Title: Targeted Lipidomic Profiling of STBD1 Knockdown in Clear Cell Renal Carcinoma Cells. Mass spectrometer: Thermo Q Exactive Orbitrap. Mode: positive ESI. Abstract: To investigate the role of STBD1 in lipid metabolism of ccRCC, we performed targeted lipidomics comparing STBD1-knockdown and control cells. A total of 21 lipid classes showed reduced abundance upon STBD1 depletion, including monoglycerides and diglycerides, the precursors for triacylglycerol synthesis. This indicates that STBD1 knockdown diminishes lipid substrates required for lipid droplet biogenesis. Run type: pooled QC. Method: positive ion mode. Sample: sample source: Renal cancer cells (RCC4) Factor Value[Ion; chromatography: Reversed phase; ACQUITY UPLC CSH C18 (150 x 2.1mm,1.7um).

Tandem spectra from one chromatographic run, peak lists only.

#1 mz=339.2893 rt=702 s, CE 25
s (over 50%) at m/z 339.2900.
m (10 to 50%) at m/z 231.1541	135.1166	121.1012	97.1017	95.0861	85.1019	84.0814	83.0862	81.0704.

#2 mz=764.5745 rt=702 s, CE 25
s (over 50%) at m/z 102.1282.
w (up to 10%) at m/z 184.0733.

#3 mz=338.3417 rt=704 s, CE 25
s (over 50%) at m/z 84.0815.
m (10 to 50%) at m/z 155.1178	97.1018	85.1018	83.0861.
w (up to 10%) at m/z 321.3156	303.3046	111.1172	88.1126	81.0705.

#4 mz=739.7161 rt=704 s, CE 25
s (over 50%) at m/z 739.7161.
m (10 to 50%) at m/z 615.6160	147.0892.
w (up to 10%) at m/z 184.0746	167.1157	91.9858.

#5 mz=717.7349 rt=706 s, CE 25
s (over 50%) at m/z 593.6346	125.1076.
w (up to 10%) at m/z 717.7347	674.6917	522.5977.

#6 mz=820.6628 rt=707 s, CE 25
s (over 50%) at m/z 820.6641.
m (10 to 50%) at m/z 184.0735.
w (up to 10%) at m/z 635.5997	580.2843	275.0616	205.1523	186.0781	185.0780	149.8269	121.0142.

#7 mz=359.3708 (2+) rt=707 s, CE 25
s (over 50%) at m/z 337.8499.
m (10 to 50%) at m/z 338.3514.
w (up to 10%) at m/z 344.8572.

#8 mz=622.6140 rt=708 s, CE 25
s (over 50%) at m/z 622.6124.
m (10 to 50%) at m/z 338.3419	311.2943.
w (up to 10%) at m/z 476.7130	457.8395	447.1385	356.3545	278.8484	156.0851	100.0762.

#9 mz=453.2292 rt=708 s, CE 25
s (over 50%) at m/z 102.1283.
w (up to 10%) at m/z 254.0523	157.9045	133.0861.

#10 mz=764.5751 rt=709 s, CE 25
s (over 50%) at m/z 102.1283.
w (up to 10%) at m/z 184.0737.

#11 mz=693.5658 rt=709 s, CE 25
s (over 50%) at m/z 693.5633.
w (up to 10%) at m/z 578.7310	411.4911	410.1016	184.0739	77.0629.

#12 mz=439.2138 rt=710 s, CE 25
s (over 50%) at m/z 102.1283.
m (10 to 50%) at m/z 88.1126.
w (up to 10%) at m/z 365.4404	193.1739.

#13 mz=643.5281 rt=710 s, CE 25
s (over 50%) at m/z 643.5236.
w (up to 10%) at m/z 361.2700	339.2883	313.2752	298.1043	131.9119.

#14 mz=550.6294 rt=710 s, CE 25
s (over 50%) at m/z 550.6291.
w (up to 10%) at m/z 97.4832.

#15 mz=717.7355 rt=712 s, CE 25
s (over 50%) at m/z 593.6349	125.1076.
w (up to 10%) at m/z 717.7345	522.5980.

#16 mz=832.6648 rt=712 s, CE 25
s (over 50%) at m/z 832.6641.
w (up to 10%) at m/z 208.1615	184.0735.

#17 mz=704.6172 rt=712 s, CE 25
s (over 50%) at m/z 704.6172.
w (up to 10%) at m/z 465.5259	313.2758	264.2533	185.0295	184.0743	102.9574.

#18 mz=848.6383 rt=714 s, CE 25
s (over 50%) at m/z 848.6389.
w (up to 10%) at m/z 789.5648	746.8621	707.5917	663.6166	662.6142	260.2532	184.0736	143.8836	76.9135.

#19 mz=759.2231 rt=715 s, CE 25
s (over 50%) at m/z 300.0627	299.0616	184.0734.
m (10 to 50%) at m/z 416.0367	360.0285	359.0280	239.0948	225.0434	167.0557	91.0580.

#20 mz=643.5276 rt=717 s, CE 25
s (over 50%) at m/z 643.5251.
w (up to 10%) at m/z 120.8353	97.4849	94.0178	79.3533	75.5191.

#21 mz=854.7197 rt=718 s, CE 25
s (over 50%) at m/z 264.2686.
m (10 to 50%) at m/z 792.6726	630.6184	282.2791.
w (up to 10%) at m/z 612.6054	252.2682	184.0732.

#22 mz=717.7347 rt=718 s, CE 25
s (over 50%) at m/z 593.6348	125.1076.
m (10 to 50%) at m/z 717.7326.
w (up to 10%) at m/z 674.6925	522.5981	84.0815.

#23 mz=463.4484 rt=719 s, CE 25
s (over 50%) at m/z 463.4486.
w (up to 10%) at m/z 407.3854.

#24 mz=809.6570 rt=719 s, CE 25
s (over 50%) at m/z 809.6575.
w (up to 10%) at m/z 750.5834	626.5895	264.2693	184.0737	146.9821	89.9623	89.9560	86.0972	82.0689.

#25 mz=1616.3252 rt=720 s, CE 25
s (over 50%) at m/z 833.6664	832.6636	807.6523	806.6490.
m (10 to 50%) at m/z 97.4839.
w (up to 10%) at m/z 806.5118	92.6296	92.5180	89.6273.

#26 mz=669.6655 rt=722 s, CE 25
s (over 50%) at m/z 522.5976	148.0757.

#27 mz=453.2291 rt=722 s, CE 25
s (over 50%) at m/z 102.1283.
w (up to 10%) at m/z 97.4849.

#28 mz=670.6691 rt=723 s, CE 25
s (over 50%) at m/z 523.6014	148.0757.
m (10 to 50%) at m/z 580.2662	580.1819	522.5963	149.0794.
w (up to 10%) at m/z 594.8044	434.0555	125.8928.

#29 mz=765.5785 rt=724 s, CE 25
s (over 50%) at m/z 102.1283.
m (10 to 50%) at m/z 103.1318.

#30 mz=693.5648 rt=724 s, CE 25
s (over 50%) at m/z 693.5635.
w (up to 10%) at m/z 642.8577	437.3253	409.2926	394.6693	370.3362	292.8960	289.3488	184.0730	77.0626.
